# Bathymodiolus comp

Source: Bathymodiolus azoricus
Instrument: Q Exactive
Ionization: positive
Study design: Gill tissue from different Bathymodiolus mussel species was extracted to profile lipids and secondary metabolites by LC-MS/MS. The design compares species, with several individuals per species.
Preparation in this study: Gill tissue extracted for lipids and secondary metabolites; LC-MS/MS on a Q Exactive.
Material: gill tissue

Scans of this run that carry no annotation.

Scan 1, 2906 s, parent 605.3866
|Ion m/z|int [%]|
|-----|-----|
|59.0497|1|
|80.9486|1|
|83.9555|1|
|90.9771|3|
|195.2097|2|
|202.0694|1|
|291.1901|2|
|293.2088|3|
|364.7804|1|
|439.7500|2|
|603.6270|2|
|605.3882|100|

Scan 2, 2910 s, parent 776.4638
|Ion m/z|int [%]|
|-----|-----|
|56.0503|3|
|90.9772|3|
|184.0732|29|
|231.2111|8|
|248.2367|16|
|285.1554|2|
|310.1506|3|
|310.2740|2|
|312.1660|100|
|324.1684|3|
|331.1624|5|
|342.1766|22|
|360.1870|14|
|378.2009|3|
|420.2105|5|
|548.3806|6|
|566.3898|28|
|567.3939|3|
|578.3922|10|
|596.4001|14|

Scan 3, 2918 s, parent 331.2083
|Ion m/z|int [%]|
|-----|-----|
|98.9845|16|
|176.9891|2|
|240.8664|3|
|258.8770|19|
|259.8781|2|
|268.2632|12|
|269.2665|77|
|270.2697|11|
|284.8556|6|
|302.8668|23|
|303.8664|2|
|331.2086|100|

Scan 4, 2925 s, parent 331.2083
|Ion m/z|int [%]|
|-----|-----|
|98.9845|15|
|178.8667|2|
|240.8664|4|
|258.8770|20|
|259.8767|2|
|268.2634|12|
|269.2666|80|
|270.2699|12|
|284.8559|7|
|302.8668|26|
|303.8681|2|
|331.2088|100|

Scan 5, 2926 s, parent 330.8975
|Ion m/z|int [%]|
|-----|-----|
|98.9845|15|
|240.8661|4|
|258.8769|17|
|268.2632|15|
|269.2665|100|
|270.2697|9|
|284.8561|6|
|301.8691|2|
|302.8667|21|

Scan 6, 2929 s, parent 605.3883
|Ion m/z|int [%]|
|-----|-----|
|59.0498|1|
|80.9484|2|
|90.9769|5|
|143.9528|1|
|291.1932|1|
|293.2057|2|
|309.1843|1|
|311.2573|1|
|358.8277|1|
|364.7785|1|
|559.1240|1|
|605.3868|100|

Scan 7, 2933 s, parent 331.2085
|Ion m/z|int [%]|
|-----|-----|
|98.9846|15|
|240.8667|3|
|258.8770|21|
|259.8777|2|
|268.2634|12|
|269.2667|83|
|270.2697|10|
|284.8563|6|
|302.8666|23|
|303.8680|3|
|331.2088|100|

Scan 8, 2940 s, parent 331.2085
|Ion m/z|int [%]|
|-----|-----|
|98.9845|16|
|178.8658|2|
|240.8659|3|
|258.8768|23|
|268.2631|12|
|269.2665|83|
|270.2693|11|
|284.8556|7|
|302.8665|25|
|303.8673|2|
|331.2086|100|

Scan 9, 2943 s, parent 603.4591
|Ion m/z|int [%]|
|-----|-----|
|71.8813|1|
|80.9483|1|
|90.9772|6|
|291.1938|2|
|293.2080|9|
|299.1103|1|
|311.2581|2|
|320.2417|1|
|338.2549|5|
|339.2575|2|
|347.2176|2|
|349.2355|5|
|502.0423|1|
|603.4586|100|

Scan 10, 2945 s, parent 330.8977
|Ion m/z|int [%]|
|-----|-----|
|98.9846|15|
|240.8662|3|
|258.8770|17|
|268.2633|14|
|269.2666|100|
|270.2700|9|
|284.8561|6|
|301.8706|2|
|302.8668|21|

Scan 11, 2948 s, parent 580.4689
|Ion m/z|int [%]|
|-----|-----|
|71.0858|2|
|90.9770|5|
|95.0858|3|
|107.9189|2|
|134.8409|2|
|176.9702|2|
|250.1583|2|
|500.6107|3|
|580.4699|100|

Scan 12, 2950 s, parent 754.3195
|Ion m/z|int [%]|
|-----|-----|
|62.0834|6|
|90.9771|9|
|95.0855|6|
|184.0732|100|
|309.2042|11|
|312.1667|10|
|314.1635|8|
|358.1725|77|
|359.1751|19|
|360.1677|60|
|361.1712|26|
|362.1667|52|
|370.0846|5|
|377.9228|5|
|450.8641|5|
|545.4393|6|
|568.8247|6|
|678.4184|8|

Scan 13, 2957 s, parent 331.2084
|Ion m/z|int [%]|
|-----|-----|
|98.9845|16|
|240.8662|4|
|258.8770|20|
|259.8775|2|
|268.2635|12|
|269.2668|77|
|270.2699|12|
|284.8563|6|
|302.8669|22|
|303.8684|2|
|331.2088|100|

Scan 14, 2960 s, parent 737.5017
|Ion m/z|int [%]|
|-----|-----|
|59.0499|2|
|74.0483|2|
|90.9770|8|
|126.8685|2|
|184.0735|2|
|261.7267|1|
|574.4857|2|
|613.4487|2|
|632.6993|2|
|737.5103|100|

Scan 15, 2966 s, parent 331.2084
|Ion m/z|int [%]|
|-----|-----|
|98.9845|16|
|240.8660|3|
|258.8770|19|
|259.8772|2|
|268.2631|13|
|269.2666|81|
|270.2696|13|
|284.8558|6|
|302.8667|24|
|303.8681|2|
|331.2087|100|

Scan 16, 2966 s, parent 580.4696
|Ion m/z|int [%]|
|-----|-----|
|57.0707|3|
|81.0704|2|
|90.9771|5|
|500.2766|3|
|580.4703|100|

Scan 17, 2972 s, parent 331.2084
|Ion m/z|int [%]|
|-----|-----|
|98.9845|12|
|178.8653|2|
|240.8660|4|
|258.8770|21|
|259.8769|2|
|268.2632|13|
|269.2666|79|
|270.2696|11|
|284.8560|7|
|302.8668|26|
|303.8680|3|
|331.2087|100|

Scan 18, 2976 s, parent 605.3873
|Ion m/z|int [%]|
|-----|-----|
|67.0547|1|
|75.9772|2|
|80.9482|2|
|90.9770|2|
|109.8943|1|
|157.8563|1|
|159.1245|1|
|166.9579|1|
|184.0730|2|
|457.0200|1|
|605.3862|100|

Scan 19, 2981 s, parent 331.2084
|Ion m/z|int [%]|
|-----|-----|
|98.9845|14|
|240.8666|4|
|258.8769|21|
|259.8766|2|
|268.2632|12|
|269.2665|79|
|270.2697|12|
|284.8559|6|
|302.8667|24|
|303.8663|2|
|331.2086|100|

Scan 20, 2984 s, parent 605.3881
|Ion m/z|int [%]|
|-----|-----|
|58.9649|1|
|67.0863|7|
|90.9768|4|
|145.1374|1|
|364.7767|2|
|366.8924|1|
|367.7759|1|
|605.3860|100|

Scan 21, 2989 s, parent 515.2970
|Ion m/z|int [%]|
|-----|-----|
|59.0499|19|
|66.8831|4|
|69.0703|4|
|90.9767|9|
|150.0644|4|
|179.0673|10|
|179.1031|8|
|195.0994|6|
|250.2517|11|
|262.2526|100|
|274.8701|6|
|276.2299|4|
|280.2638|18|
|311.1957|4|
|325.1745|8|
|332.1924|3|
|334.8040|8|
|353.2067|9|
|354.2122|21|
|355.2234|16|
|360.7838|7|
|369.2005|9|
|371.2206|14|
|465.2923|10|
|471.2819|7|
|481.2929|29|
|483.3047|4|
|497.2899|9|

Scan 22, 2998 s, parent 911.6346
|Ion m/z|int [%]|
|-----|-----|
|81.0705|4|
|90.9772|6|
|104.1077|4|
|158.9649|3|
|179.1040|45|
|184.0734|11|
|213.0890|20|
|298.1534|43|
|324.2061|4|
|339.1920|4|
|435.2842|4|
|449.3021|100|
|450.3055|16|
|451.3190|26|
|452.3236|4|
|465.2973|42|
|466.3034|6|
|467.3080|90|
|468.3166|5|
|481.2930|4|
|483.3063|14|
|567.7880|4|
|568.7867|4|
|576.3001|4|
|576.7965|14|
|577.2966|22|
|577.7966|14|
|911.6253|28|

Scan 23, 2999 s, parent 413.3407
|Ion m/z|int [%]|
|-----|-----|
|69.0705|33|
|81.0704|31|
|95.0859|59|
|107.0858|21|
|109.1015|86|
|111.0807|27|
|119.0857|41|
|121.1014|46|
|123.1169|39|
|133.1013|24|
|135.0806|15|
|135.1168|28|
|137.0959|15|
|137.1324|15|
|147.1167|29|
|149.1323|18|
|161.0961|58|
|161.1321|18|
|163.1479|17|
|171.1167|19|
|173.1324|21|
|201.1639|15|
|203.1792|17|
|273.2211|92|
|287.2365|24|
|377.3203|43|
|395.3307|100|
|413.3383|53|

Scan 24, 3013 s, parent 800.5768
|Ion m/z|int [%]|
|-----|-----|
|86.0967|6|
|184.0732|100|
|185.0768|4|
|477.3336|3|
|548.3669|3|
|588.3638|3|
|729.5361|11|
|800.5748|65|

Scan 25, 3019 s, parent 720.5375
|Ion m/z|int [%]|
|-----|-----|
|59.0499|2|
|117.0918|1|
|137.1823|1|
|184.0723|1|
|230.0697|1|
|563.7487|1|
|597.8838|1|
|720.5385|100|

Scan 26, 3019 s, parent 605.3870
|Ion m/z|int [%]|
|-----|-----|
|57.9024|1|
|80.9480|2|
|90.9771|2|
|150.0616|1|
|284.8546|2|
|302.8663|9|
|366.7751|2|
|403.2365|2|
|605.3867|100|

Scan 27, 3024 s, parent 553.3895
|Ion m/z|int [%]|
|-----|-----|
|59.0498|5|
|66.8854|24|
|66.8895|27|
|90.9772|31|
|95.0861|5|
|103.9373|4|
|313.1797|100|
|340.7995|5|
|362.7818|7|
|366.7766|20|
|442.7464|6|
|505.6716|5|
|509.0433|5|

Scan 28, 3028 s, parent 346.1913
|Ion m/z|int [%]|
|-----|-----|
|57.0705|3|
|69.0705|4|
|81.0702|5|
|83.0859|4|
|90.9771|2|
|95.0860|6|
|97.1014|3|
|109.1014|3|
|208.8771|3|
|210.8735|4|
|212.8715|7|
|229.1043|4|
|235.0087|3|
|253.0187|3|
|255.1559|8|
|266.2479|10|
|270.8766|5|
|272.8734|4|
|273.1669|6|
|274.8711|7|
|276.8002|3|
|279.2315|2|
|284.2581|100|
|285.2615|25|
|287.1466|6|
|338.7987|5|
|343.1605|4|
|346.1917|31|

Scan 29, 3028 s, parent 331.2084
|Ion m/z|int [%]|
|-----|-----|
|98.9845|16|
|240.8659|3|
|258.8769|20|
|259.8769|2|
|268.2633|12|
|269.2665|83|
|270.2698|12|
|284.8559|7|
|302.8666|24|
|303.8677|2|
|331.2086|100|

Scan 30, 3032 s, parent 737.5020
|Ion m/z|int [%]|
|-----|-----|
|59.0499|3|
|64.8918|2|
|90.9773|4|
|95.0857|2|
|184.0736|2|
|301.7054|2|
|321.9924|2|
|673.3115|2|
|737.5043|100|

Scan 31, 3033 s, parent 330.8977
|Ion m/z|int [%]|
|-----|-----|
|98.9845|15|
|240.8666|4|
|257.8797|2|
|258.8770|20|
|268.2633|16|
|269.2666|100|
|270.2697|10|
|284.8557|6|
|302.8667|23|

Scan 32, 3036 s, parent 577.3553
|Ion m/z|int [%]|
|-----|-----|
|90.9765|2|
|160.9408|2|
|216.9039|2|
|268.1032|2|
|272.8725|2|
|287.1447|2|
|364.7790|2|
|371.2249|2|
|433.2798|1|
|461.6931|2|
|487.3199|3|
|497.2761|7|
|505.3253|3|
|522.3733|2|
|577.3525|100|

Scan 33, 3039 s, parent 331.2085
|Ion m/z|int [%]|
|-----|-----|
|98.9845|16|
|178.8660|2|
|240.8662|4|
|258.8769|21|
|259.8772|2|
|268.2632|12|
|269.2665|82|
|270.2697|12|
|284.8559|7|
|302.8666|26|
|303.8675|2|
|331.2086|100|

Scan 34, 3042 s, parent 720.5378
|Ion m/z|int [%]|
|-----|-----|
|59.0499|2|
|80.9484|2|
|90.9768|2|
|101.0074|1|
|184.0732|2|
|203.9852|1|
|266.0646|2|
|326.3770|1|
|329.7641|1|
|505.5269|2|
|600.2105|2|
|720.5367|100|

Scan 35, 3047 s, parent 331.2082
|Ion m/z|int [%]|
|-----|-----|
|98.9845|16|
|178.8661|2|
|240.8657|3|
|258.8769|24|
|268.2632|13|
|269.2665|81|
|270.2696|12|
|284.8557|7|
|302.8665|24|
|303.8672|2|
|331.2086|100|

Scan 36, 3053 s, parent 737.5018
|Ion m/z|int [%]|
|-----|-----|
|59.0498|3|
|90.9771|7|
|278.0705|2|
|441.9907|2|
|540.3220|2|
|675.0173|2|
|737.5023|100|

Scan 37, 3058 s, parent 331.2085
|Ion m/z|int [%]|
|-----|-----|
|98.9845|14|
|178.8661|2|
|240.8662|4|
|258.8770|22|
|268.2632|12|
|269.2666|86|
|270.2696|12|
|284.8560|9|
|302.8667|28|
|303.8677|2|
|331.2087|100|

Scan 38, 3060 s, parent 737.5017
|Ion m/z|int [%]|
|-----|-----|
|59.0499|2|
|87.0991|2|
|90.9772|11|
|146.0601|2|
|184.0739|3|
|319.3507|2|
|430.7768|2|
|669.8913|2|
|737.5026|100|

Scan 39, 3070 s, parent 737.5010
|Ion m/z|int [%]|
|-----|-----|
|55.9571|2|
|61.9899|2|
|80.9480|2|
|90.9773|8|
|184.0736|3|
|451.1970|2|
|606.2911|2|
|654.4869|2|
|737.5023|100|

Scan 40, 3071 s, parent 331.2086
|Ion m/z|int [%]|
|-----|-----|
|98.9845|14|
|240.8662|5|
|258.8770|22|
|268.2633|12|
|269.2665|86|
|270.2696|12|
|284.8561|7|
|302.8668|23|
|303.8677|3|
|331.2086|100|

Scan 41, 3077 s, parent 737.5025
|Ion m/z|int [%]|
|-----|-----|
|59.0497|2|
|90.9774|4|
|155.9422|2|
|184.0733|3|
|276.2062|2|
|493.1225|2|
|549.4528|2|
|559.2559|2|
|709.0140|2|
|737.5027|100|

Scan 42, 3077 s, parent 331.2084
|Ion m/z|int [%]|
|-----|-----|
|98.9845|15|
|240.8665|4|
|258.8770|20|
|268.2633|12|
|269.2666|85|
|270.2698|13|
|284.8560|7|
|302.8668|22|
|303.8674|2|
|331.2087|100|

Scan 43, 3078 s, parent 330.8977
|Ion m/z|int [%]|
|-----|-----|
|98.9845|14|
|240.8659|3|
|258.8769|18|
|268.2632|16|
|269.2665|100|
|270.2697|9|
|284.8561|6|
|301.8695|2|
|302.8668|21|

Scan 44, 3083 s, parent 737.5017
|Ion m/z|int [%]|
|-----|-----|
|59.0498|4|
|90.9771|4|
|271.0377|2|
|385.6501|2|
|737.5024|100|

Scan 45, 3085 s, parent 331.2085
|Ion m/z|int [%]|
|-----|-----|
|98.9845|13|
|240.8662|3|
|258.8770|22|
|259.8776|2|
|268.2632|13|
|269.2666|80|
|270.2697|12|
|284.8560|7|
|302.8667|25|
|303.8672|3|
|331.2087|100|

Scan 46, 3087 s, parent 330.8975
|Ion m/z|int [%]|
|-----|-----|
|98.9845|14|
|240.8657|3|
|257.8800|2|
|258.8770|18|
|268.2632|14|
|269.2665|100|
|270.2696|9|
|284.8561|6|
|301.8692|2|
|302.8665|20|

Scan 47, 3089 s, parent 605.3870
|Ion m/z|int [%]|
|-----|-----|
|71.8790|1|
|90.9770|5|
|113.0970|1|
|294.2065|1|
|334.8083|1|
|364.7798|1|
|544.1176|1|
|605.3876|100|

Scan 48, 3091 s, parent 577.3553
|Ion m/z|int [%]|
|-----|-----|
|55.0550|2|
|55.9480|2|
|59.0500|2|
|90.9771|9|
|91.0580|2|
|95.0859|2|
|113.0835|1|
|135.8250|1|
|216.9054|2|
|225.2479|1|
|252.1792|1|
|272.8744|7|
|300.8671|2|
|304.8643|2|
|312.8367|1|
|453.2490|2|
|455.3333|2|
|497.2849|7|
|505.3351|3|
|577.3506|100|

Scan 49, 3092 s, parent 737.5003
|Ion m/z|int [%]|
|-----|-----|
|59.0499|4|
|90.9773|4|
|108.1142|2|
|114.0322|2|
|174.8085|2|
|184.0737|3|
|184.1656|2|
|220.9325|2|
|223.2797|2|
|299.8629|2|
|719.2929|2|
|737.5022|100|

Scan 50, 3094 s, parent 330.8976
|Ion m/z|int [%]|
|-----|-----|
|98.9846|15|
|240.8663|3|
|258.8769|19|
|268.2631|15|
|269.2666|100|
|270.2696|9|
|284.8560|6|
|302.8668|22|

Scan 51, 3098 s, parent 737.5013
|Ion m/z|int [%]|
|-----|-----|
|80.9480|1|
|90.9772|9|
|98.8703|2|
|184.0738|6|
|308.3495|2|
|339.2899|2|
|432.1477|2|
|737.5032|100|
